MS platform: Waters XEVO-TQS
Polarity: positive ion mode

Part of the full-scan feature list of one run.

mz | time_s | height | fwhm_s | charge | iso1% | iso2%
833.138 | 224 | 3.0e7 | 127 | - | - | -
240.330 | 224 | 3.0e7 | 61 | - | - | -
240.266 | 224 | 3.0e7 | 94 | - | - | -
833.202 | 224 | 2.8e7 | 6 | - | - | -
459.775 | 225 | 3.2e7 | 109 | - | - | -
832.626 | 225 | 3.2e7 | 70 | - | - | -
536.781 | 225 | 3.0e7 | 19 | - | - | -
537.101 | 225 | 2.9e7 | 7 | - | - | -
536.077 | 226 | 5.9e7 | 48 | - | - | -
536.013 | 226 | 5.7e7 | 48 | - | - | -
536.205 | 226 | 5.3e7 | 45 | - | - | -
362.666 | 226 | 3.4e7 | 132 | - | - | -
536.845 | 226 | 3.2e7 | 15 | - | - | -
537.037 | 226 | 3.1e7 | 25 | - | - | -
612.441 | 226 | 3.1e7 | 39 | - | - | -
112.863 | 226 | 3.0e7 | 29 | - | - | -
535.949 | 227 | 5.6e7 | 51 | - | - | -
535.885 | 227 | 5.5e7 | 45 | - | - | -
535.757 | 227 | 5.3e7 | 56 | - | - | -
536.269 | 227 | 4.8e7 | 57 | - | - | -
612.313 | 227 | 4.3e7 | 148 | - | - | -
536.333 | 227 | 4.1e7 | 39 | - | - | -
535.565 | 227 | 3.9e7 | 35 | - | - | -
612.377 | 227 | 3.6e7 | 63 | - | - | -
536.525 | 227 | 3.2e7 | 10 | - | - | -
760.235 | 227 | 3.1e7 | 158 | - | - | -
750.954 | 228 | 6.4e7 | 8 | - | - | -
751.082 | 228 | 6.3e7 | 7 | - | - | -
751.018 | 228 | 6.3e7 | 9 | - | - | -
750.890 | 228 | 6.2e7 | 8 | - | - | -
750.826 | 228 | 6.2e7 | 9 | - | - | -
751.146 | 228 | 6.0e7 | 7 | - | - | -
750.762 | 228 | 6.0e7 | 6 | - | - | -
751.274 | 228 | 5.7e7 | 6 | - | - | -
750.698 | 228 | 5.6e7 | 6 | - | - | -
751.210 | 228 | 5.6e7 | 6 | - | - | -
750.634 | 228 | 5.0e7 | 6 | - | - | -
759.339 | 228 | 3.2e7 | 158 | - | - | -
112.927 | 228 | 3.2e7 | 26 | - | - | -
759.467 | 228 | 3.1e7 | 160 | - | - | -
